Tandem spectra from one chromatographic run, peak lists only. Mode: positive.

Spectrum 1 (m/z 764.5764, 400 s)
102.0868 / 100
551.3255 / 20
607.3920 / 17
495.2640 / 15
103.0899 / 10
608.3966 / 10
663.4535 / 9
552.3271 / 8
685.4454 / 8
664.4600 / 7
496.2633 / 5

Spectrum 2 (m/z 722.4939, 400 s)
685.4371 / 100
551.3262 / 45
607.3907 / 39
495.2610 / 39
663.4547 / 23
686.4398 / 21
608.3934 / 16
552.3297 / 15
496.2654 / 12
664.4578 / 10
439.1953 / 7

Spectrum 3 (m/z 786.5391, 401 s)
122.0589 / 100
124.0498 / 47
551.3260 / 19
607.3915 / 19
495.2610 / 14
663.4529 / 11
123.0612 / 10
608.3959 / 8
552.3297 / 7
664.4589 / 5

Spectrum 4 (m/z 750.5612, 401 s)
88.0681 / 100
495.2580 / 20
607.3940 / 20
663.4520 / 18
551.3278 / 13
552.3290 / 8
89.0692 / 7
86.0509 / 7
496.2647 / 7
608.3971 / 6
664.4573 / 6
88.0304 / 4
553.3227 / 4
83.0166 / 4

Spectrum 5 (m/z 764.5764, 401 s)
102.0862 / 100
551.3226 / 21
607.3870 / 15
495.2611 / 14
103.0899 / 13
663.4522 / 12
552.3239 / 10
608.3942 / 9
664.4559 / 6
496.2655 / 5
439.1951 / 4

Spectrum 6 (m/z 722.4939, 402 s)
685.4370 / 100
551.3263 / 41
495.2614 / 38
607.3906 / 33
686.4406 / 22
663.4549 / 19
608.3934 / 14
552.3290 / 13
496.2643 / 12
664.4575 / 9
439.1956 / 8

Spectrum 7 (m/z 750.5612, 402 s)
88.0682 / 100
551.3210 / 20
607.3918 / 20
86.0516 / 18
663.4524 / 17
495.2668 / 11
608.3932 / 10
552.3322 / 9
664.4562 / 7
496.2732 / 7
137.0205 / 6
211.0698 / 5
223.0718 / 5

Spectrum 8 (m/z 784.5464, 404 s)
122.0588 / 100
124.0499 / 24
551.3275 / 14
607.3905 / 9
123.0617 / 9
495.2586 / 8
608.3942 / 5
663.4564 / 4

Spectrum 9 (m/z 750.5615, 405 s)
88.0687 / 100
608.3979 / 23
86.0523 / 17
607.3932 / 17
551.3344 / 14
747.3901 / 13
552.3304 / 11
181.0537 / 10
209.0568 / 9
393.1866 / 9
495.2613 / 9
748.6080 / 9
307.1396 / 8
283.1034 / 8
664.4557 / 8
89.0712 / 8
207.0728 / 7
383.1588 / 7
223.0700 / 7
137.0280 / 7
211.0733 / 7
263.0710 / 6
479.3246 / 6
123.0412 / 6
269.1169 / 6
353.1427 / 6
375.1968 / 6
295.1441 / 6

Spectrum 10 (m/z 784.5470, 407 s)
122.0590 / 100
124.0488 / 21
551.3268 / 10
495.2613 / 7
123.0620 / 7
663.4556 / 5
607.3942 / 5
608.3945 / 4

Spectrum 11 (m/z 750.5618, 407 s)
88.0677 / 100
607.3919 / 19
551.3240 / 17
86.0519 / 17
663.4572 / 17
495.2602 / 13
123.0039 / 11
311.1355 / 11
371.1427 / 10
309.1137 / 9
209.0562 / 8
323.1218 / 8
357.1374 / 8
747.3481 / 8
747.4397 / 8
608.3912 / 7
89.0714 / 7
439.2145 / 6
367.1655 / 6
237.0952 / 6
285.1133 / 6
393.1698 / 6
343.2130 / 6
664.4663 / 6
279.1042 / 6
165.0322 / 6
329.1414 / 6
351.1641 / 6

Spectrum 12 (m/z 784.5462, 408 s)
122.0591 / 100
124.0490 / 23
551.3297 / 12
663.4498 / 10
495.2592 / 8
123.0635 / 7
607.3928 / 7
496.2625 / 5
118.0855 / 5
664.4529 / 4

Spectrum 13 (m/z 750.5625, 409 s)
88.0690 / 100
551.3206 / 13
255.0971 / 13
496.2680 / 11
181.0576 / 10
86.0523 / 10
197.0563 / 9
123.0053 / 9
193.0540 / 9
339.1309 / 9
349.1856 / 8
165.0785 / 7
209.0537 / 7
607.3975 / 7
89.0716 / 7
664.4595 / 7
283.0962 / 7
141.0559 / 6
613.5096 / 6
123.0804 / 6
180.0800 / 6
278.1284 / 6
552.3283 / 6
283.2486 / 6
750.5524 / 6
269.2293 / 6
393.1873 / 6
715.5867 / 6

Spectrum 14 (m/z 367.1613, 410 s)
237.0883 / 100
209.0538 / 53
123.0053 / 42
251.0667 / 34
367.1604 / 33
221.0909 / 29
365.1863 / 29
249.0919 / 28
197.0587 / 27
179.0382 / 26
295.1428 / 20
219.0771 / 20
365.2196 / 19
307.1365 / 18
309.1062 / 17
235.1087 / 17
293.1138 / 16
324.3151 / 15
149.0204 / 15

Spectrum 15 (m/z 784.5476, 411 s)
122.0592 / 100
124.0500 / 19
123.0615 / 10
607.3931 / 10
551.3246 / 9
495.2627 / 7
118.0839 / 4
663.4593 / 4

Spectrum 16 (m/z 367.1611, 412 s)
237.0892 / 100
123.0051 / 91
181.0542 / 55
309.1533 / 47
223.0709 / 43
195.0732 / 41
179.0405 / 38
209.0562 / 34
307.0981 / 31
307.1380 / 30
109.0621 / 30
193.0577 / 28
251.0665 / 28
365.1490 / 28
179.0731 / 26
365.1760 / 26
235.1086 / 25
165.0202 / 24
191.0407 / 21
311.1701 / 21
123.0440 / 20
183.0364 / 19
124.0470 / 19
163.0436 / 18

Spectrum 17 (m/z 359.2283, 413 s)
359.2283 / 100
357.1371 / 6
87.9769 / 4
209.0509 / 4
123.0055 / 4
121.0621 / 3
177.0997 / 3
121.0276 / 3
122.0584 / 3

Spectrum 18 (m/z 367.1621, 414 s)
179.0390 / 100
209.0562 / 99
237.0864 / 84
123.0068 / 69
324.3120 / 59
309.1449 / 45
365.1840 / 44
195.0752 / 42
293.1205 / 40
123.0426 / 37
124.9838 / 37
235.1016 / 36
139.0388 / 33
151.1162 / 32
137.0228 / 30
235.0739 / 29
293.1588 / 29
197.0518 / 28
192.0420 / 28
297.1173 / 28
365.1452 / 28
181.0551 / 28
221.0952 / 28
167.0416 / 26
124.0075 / 26
295.1386 / 26
307.1764 / 26

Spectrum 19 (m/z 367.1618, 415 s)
237.0885 / 100
209.0544 / 76
123.0054 / 69
179.0380 / 69
249.0865 / 56
124.9856 / 40
307.1330 / 39
193.0572 / 39
365.2192 / 38
121.0245 / 34
309.1134 / 28
365.1401 / 28
365.1791 / 28
311.1299 / 25
211.0643 / 24
309.1527 / 24
283.1026 / 22
235.1045 / 22
265.1224 / 22
324.3074 / 21
183.0306 / 20
179.0769 / 19
181.0535 / 19

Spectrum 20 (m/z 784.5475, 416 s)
122.0590 / 100
124.0490 / 23
607.3898 / 13
551.3276 / 6
663.4558 / 6
118.0848 / 6
495.2584 / 5
781.4225 / 4
123.0632 / 4

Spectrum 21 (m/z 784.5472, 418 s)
122.0590 / 100
124.0501 / 20
607.3917 / 11
123.0616 / 9
551.3265 / 8
495.2557 / 5
663.4539 / 5
552.3298 / 4
118.0846 / 4

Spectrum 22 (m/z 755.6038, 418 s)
755.6041 / 100
94.0218 / 16
123.0028 / 15
211.0668 / 12
753.5016 / 10
323.1345 / 9
327.1235 / 8
753.6535 / 8
419.1891 / 8
467.2923 / 8
752.6040 / 8
251.1017 / 7
88.0671 / 7
193.0571 / 7
197.0507 / 7
111.0105 / 7
166.0664 / 7
311.1325 / 7
319.1469 / 7
664.4598 / 6
283.1374 / 6
385.2060 / 6
267.0999 / 6
437.2105 / 6
195.0777 / 6
753.5693 / 6
168.1062 / 6
699.6148 / 6

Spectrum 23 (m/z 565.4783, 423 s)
565.4785 / 100
282.2667 / 7
310.2982 / 7
123.0047 / 6
142.9043 / 6
179.0366 / 5
323.1289 / 4
137.0225 / 4
295.1325 / 4
563.3241 / 3
197.0526 / 3
209.0539 / 3
281.1185 / 3
333.1865 / 3
307.1385 / 3
563.2772 / 3
267.0998 / 3
233.0947 / 3
481.2668 / 3
253.1174 / 2
321.1165 / 2
255.1016 / 2
505.2964 / 2
279.1378 / 2
251.1183 / 2
293.1195 / 2
297.1142 / 2
393.1638 / 2

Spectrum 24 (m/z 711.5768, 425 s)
711.5781 / 100
607.3940 / 4
237.0940 / 4
123.0056 / 3
687.4812 / 3
551.3301 / 3
495.2594 / 3
197.0493 / 3
295.1326 / 2
193.0591 / 2
608.3975 / 2
496.2584 / 2
709.4651 / 2
351.1690 / 2
552.3217 / 2
209.0509 / 2
663.4576 / 2
223.0723 / 2
181.0554 / 2
397.1764 / 1
281.1219 / 1
383.1880 / 1
411.1772 / 1
123.0427 / 1
191.0446 / 1
137.0228 / 1
198.0554 / 1
195.0373 / 1

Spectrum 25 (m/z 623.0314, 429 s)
623.0311 / 100
540.0037 / 76
477.9827 / 34
558.0164 / 24
475.9933 / 21
455.9799 / 17
415.9614 / 13
621.4142 / 10
393.9584 / 10
457.9794 / 9
541.0035 / 9
237.0891 / 9
373.9508 / 9
197.0515 / 8
351.9465 / 7
323.1346 / 6
331.9409 / 6
413.9701 / 5
309.1523 / 5
329.9502 / 5
620.4500 / 5
239.1060 / 5
329.1450 / 5
394.9694 / 5
621.3220 / 5
333.9356 / 5
353.9420 / 4
391.9665 / 4

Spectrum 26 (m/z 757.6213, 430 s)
757.6192 / 100
123.0045 / 4
755.6591 / 4
755.6172 / 4
371.1575 / 3
179.0387 / 3
343.1590 / 3
397.1759 / 3
341.1443 / 2
237.0856 / 2
435.1939 / 2
253.0871 / 2
345.1273 / 2
311.1295 / 2
755.5624 / 2
121.0269 / 2
369.1801 / 2
455.2127 / 2
483.2220 / 2
411.1493 / 2
439.2259 / 2
367.1506 / 2
551.3314 / 2
211.0671 / 2
387.1837 / 2
329.1426 / 2
754.4966 / 2
754.6204 / 2

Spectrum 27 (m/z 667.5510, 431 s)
667.5507 / 100
496.2655 / 4
495.2629 / 3
552.3287 / 2
123.0057 / 1
255.0983 / 1
608.3956 / 1
665.4453 / 1
440.2025 / 1
665.3469 / 1
497.2684 / 1
195.0729 / 1
209.0503 / 1
284.2536 / 1
179.0396 / 1
251.1044 / 1
553.3392 / 1
253.1230 / 1
181.0539 / 1
363.1692 / 1
237.0886 / 1
179.0746 / 1
235.1091 / 1
327.1236 / 1
323.1392 / 1
285.2507 / 1
321.1547 / 1
137.0219 / 1

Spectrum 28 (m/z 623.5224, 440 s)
623.5222 / 100
540.0025 / 8
477.9826 / 6
475.9865 / 3
558.0139 / 3
393.9617 / 2
415.9622 / 2
455.9799 / 2
621.4135 / 1
331.9384 / 1
541.0111 / 1
209.0532 / 1
237.0893 / 1
325.1498 / 1
413.9620 / 1
351.9512 / 1
123.0039 / 1
179.0457 / 1
293.1175 / 1
295.1369 / 1
323.1335 / 1
137.0241 / 1
251.1033 / 1
289.9284 / 1
391.9607 / 1
457.9799 / 1
341.1390 / 1
579.9293 / 1

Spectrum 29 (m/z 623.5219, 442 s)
623.5225 / 100
540.0026 / 7
477.9828 / 3
558.0154 / 3
475.9847 / 2
393.9644 / 2
415.9638 / 1
331.9388 / 1
413.9704 / 1
455.9844 / 1
621.4235 / 1
181.0549 / 1
237.0900 / 1
197.0520 / 1
353.9441 / 1
541.0048 / 1
351.9490 / 1
123.0044 / 1
478.9822 / 1
335.1689 / 1
620.4483 / 1
277.1254 / 1
325.1450 / 1

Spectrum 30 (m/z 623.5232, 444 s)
623.5220 / 100
539.9991 / 77
558.0121 / 23
477.9867 / 20
393.9601 / 20
621.4109 / 17
455.9805 / 13
475.9925 / 13
541.0161 / 13
413.9636 / 8
331.9371 / 7
457.9758 / 7
415.9646 / 7
269.9144 / 6
251.1047 / 6
271.0959 / 6
351.9460 / 6
211.0698 / 5
287.9316 / 5
367.1563 / 5
478.9818 / 5
237.0881 / 5
354.9281 / 5
309.1539 / 5
289.9257 / 5
123.0047 / 5
265.0841 / 4
333.9357 / 4

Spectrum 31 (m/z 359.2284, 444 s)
359.2296 / 100
123.0045 / 7
209.0562 / 5
357.2498 / 5
211.0691 / 4
97.0218 / 4
119.0480 / 4
357.1382 / 4
123.0431 / 3
197.0523 / 3

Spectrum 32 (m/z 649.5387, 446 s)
649.5388 / 100
137.0220 / 2
123.0060 / 2
309.1543 / 2
237.0887 / 2
211.0689 / 2
323.1295 / 2
195.0692 / 2
647.4938 / 1
646.5201 / 1
271.0992 / 1
251.0978 / 1
345.1415 / 1
327.1296 / 1
193.0558 / 1
295.1339 / 1
325.1370 / 1
225.0551 / 1
335.1791 / 1
647.3414 / 1
122.0323 / 1
191.0394 / 1
369.1775 / 1
197.0544 / 1
357.1289 / 1
351.1649 / 1
317.1930 / 1
647.6018 / 1

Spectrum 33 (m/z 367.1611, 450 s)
237.0896 / 100
209.0526 / 78
367.1635 / 59
181.0544 / 57
365.1817 / 50
307.1367 / 48
221.0928 / 47
123.0032 / 46
293.1138 / 41
235.1118 / 41
309.1507 / 36
137.0246 / 35
191.0446 / 35
291.1366 / 32
324.3136 / 29
183.0360 / 29
80.0038 / 25
121.0220 / 25
223.1063 / 24
365.2196 / 24
195.0683 / 23
235.0753 / 23
223.0669 / 23
205.0596 / 21
177.0601 / 20
305.1284 / 20

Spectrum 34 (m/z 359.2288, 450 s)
359.2296 / 100
357.2539 / 10
121.0642 / 5
357.1437 / 4
213.0885 / 4
88.0673 / 4
123.0433 / 4
97.0244 / 4
123.0051 / 4

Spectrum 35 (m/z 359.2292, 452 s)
359.2274 / 100
357.2509 / 7
87.9756 / 5
209.0552 / 4
107.0449 / 3
123.0465 / 3
197.0526 / 3
357.1744 / 3
225.0871 / 3
265.0896 / 3

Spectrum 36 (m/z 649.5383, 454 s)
649.5358 / 100
197.0524 / 6
223.0730 / 4
381.1760 / 4
329.1428 / 4
137.0196 / 4
183.0334 / 4
123.0022 / 3
283.0961 / 3
173.0486 / 3
321.1540 / 3
237.0862 / 3
181.0542 / 3
295.1361 / 3
647.3672 / 3
335.1731 / 3
647.4358 / 3
293.1145 / 3
195.0710 / 3
363.1319 / 3
647.5206 / 2
296.1039 / 2
285.1152 / 2
310.1102 / 2
325.1310 / 2
341.1392 / 2
357.1410 / 2
445.3256 / 2

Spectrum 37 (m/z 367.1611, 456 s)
237.0861 / 100
365.1523 / 69
367.1647 / 67
209.0527 / 52
123.0046 / 50
179.0432 / 49
293.1122 / 35
181.0567 / 33
307.1404 / 33
249.0896 / 30
121.0257 / 29
179.0795 / 28
365.2192 / 28
223.0700 / 26
309.1489 / 26
277.1583 / 24
195.0692 / 24
281.1024 / 23
324.3227 / 23
194.0586 / 22
235.0727 / 22
253.0867 / 22

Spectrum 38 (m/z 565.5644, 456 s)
310.2960 / 100
282.2603 / 82
283.2676 / 23
281.2789 / 20
311.3012 / 18
327.3281 / 17
299.2877 / 17
295.1364 / 12
309.3073 / 10
563.3919 / 9
237.0878 / 9
235.1074 / 8
311.1541 / 7
562.4531 / 6
251.0714 / 6
563.3251 / 6
318.9046 / 6
279.1071 / 5
237.1203 / 5
321.1538 / 5
297.1074 / 5
123.0034 / 5
307.1360 / 5
195.0682 / 5
123.0412 / 5
223.0688 / 5
325.1465 / 5
563.2421 / 5

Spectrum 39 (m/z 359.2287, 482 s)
359.2278 / 100
88.0656 / 4
137.0601 / 4
167.0351 / 4
357.2514 / 3
121.0582 / 3

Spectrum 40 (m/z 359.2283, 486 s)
359.2273 / 100
357.2511 / 7
111.0045 / 6
357.1326 / 6
336.9213 / 5
261.1283 / 4
357.2144 / 4
165.0157 / 4
167.0367 / 4
303.1699 / 4

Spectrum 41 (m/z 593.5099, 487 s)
593.5103 / 100
193.0596 / 3
237.0868 / 3
209.0518 / 2
223.0696 / 2
293.1198 / 2
123.0032 / 2
591.4102 / 1
323.1344 / 1
309.1499 / 1
295.0973 / 1
197.0511 / 1
311.1314 / 1
137.0247 / 1
251.1397 / 1
195.0698 / 1
211.0699 / 1
310.2933 / 1
507.2681 / 1
251.1020 / 1
591.3431 / 1
153.0210 / 1
337.1909 / 1
590.4367 / 1
157.0523 / 1
122.0596 / 1
255.0954 / 1
590.3915 / 1

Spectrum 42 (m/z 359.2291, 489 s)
359.2279 / 100
209.0536 / 8
87.9792 / 7
123.0042 / 5
123.0425 / 5
357.2484 / 5

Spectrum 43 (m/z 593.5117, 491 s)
593.5106 / 100
193.0579 / 3
123.0049 / 2
367.1601 / 2
323.1301 / 2
351.1564 / 2
122.0582 / 2
311.1335 / 2
591.3560 / 2
267.1010 / 2
147.1377 / 2
310.2954 / 2
251.1059 / 2
195.0725 / 2
291.1360 / 1
591.3058 / 1
295.1373 / 1
307.1331 / 1
321.1891 / 1
271.0938 / 1
223.0709 / 1
163.0422 / 1
137.0271 / 1
269.1133 / 1
179.0418 / 1
353.1458 / 1
590.3114 / 1
237.0830 / 1

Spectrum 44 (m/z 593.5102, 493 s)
593.5123 / 100
122.0590 / 7
209.0518 / 5
591.3630 / 4
310.2950 / 4
591.3080 / 3
124.0478 / 3
193.0646 / 3
253.0787 / 3
361.2568 / 3
325.1460 / 3
351.1663 / 3
590.3703 / 3
191.0399 / 3
123.0039 / 2
271.0972 / 2
195.0726 / 2
153.0182 / 2
123.0430 / 2
137.0224 / 2
179.0392 / 2
205.0638 / 2
235.1051 / 2
121.0226 / 2
537.2640 / 2
323.1345 / 2
379.1645 / 2
265.0888 / 2

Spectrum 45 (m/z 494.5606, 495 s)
494.5621 / 100
123.0044 / 3
181.0534 / 3
492.5473 / 3
270.2938 / 3
122.0618 / 3
209.0555 / 3
491.3356 / 2
242.2670 / 2
441.2076 / 2
123.0441 / 2
249.0919 / 2
267.0995 / 2
251.0679 / 2
179.0426 / 2
211.0661 / 2
253.0852 / 1
363.1663 / 1
307.1416 / 1
237.0852 / 1
407.2359 / 1
218.1021 / 1
135.0419 / 1
315.1779 / 1
195.0734 / 1
221.0915 / 1
253.1231 / 1
295.1328 / 1

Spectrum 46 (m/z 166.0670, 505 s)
124.0497 / 100
148.0559 / 15
83.0141 / 14
125.0533 / 8
107.0178 / 6
149.9931 / 5
105.0288 / 5

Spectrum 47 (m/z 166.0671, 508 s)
124.0499 / 100
83.0150 / 17
148.0554 / 14
125.0536 / 11
107.0207 / 6
149.0479 / 4

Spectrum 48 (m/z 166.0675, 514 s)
124.0500 / 100
83.0152 / 19
125.0524 / 17
148.0545 / 11
107.0225 / 8

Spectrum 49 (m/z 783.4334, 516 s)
783.4346 / 100
122.0595 / 64
555.2233 / 30
118.0856 / 8
123.0616 / 8
556.2206 / 7
124.0498 / 6
781.4351 / 5
551.3260 / 3
781.6492 / 3
607.3762 / 3
273.1616 / 3
495.2604 / 3
780.6351 / 3
197.0537 / 3

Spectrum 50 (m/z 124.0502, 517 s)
122.0584 / 100
107.0310 / 30
121.0513 / 24
106.0246 / 22
120.0423 / 13
79.0080 / 13
105.0053 / 7
108.0385 / 7
84.9439 / 4

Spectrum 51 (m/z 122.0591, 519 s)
122.0589 / 100
106.0246 / 20
107.0315 / 16
120.0425 / 14
105.0041 / 10
79.0092 / 9
95.0069 / 6
108.0353 / 2

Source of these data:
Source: Pseudo-nitzschia multistriata
Instrument: impact HD
Run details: extract: methanol; C18 solid phase extraction; material: culture supernatant (exometabolome)
Dataset: Pseudo-nitzschia multistriata
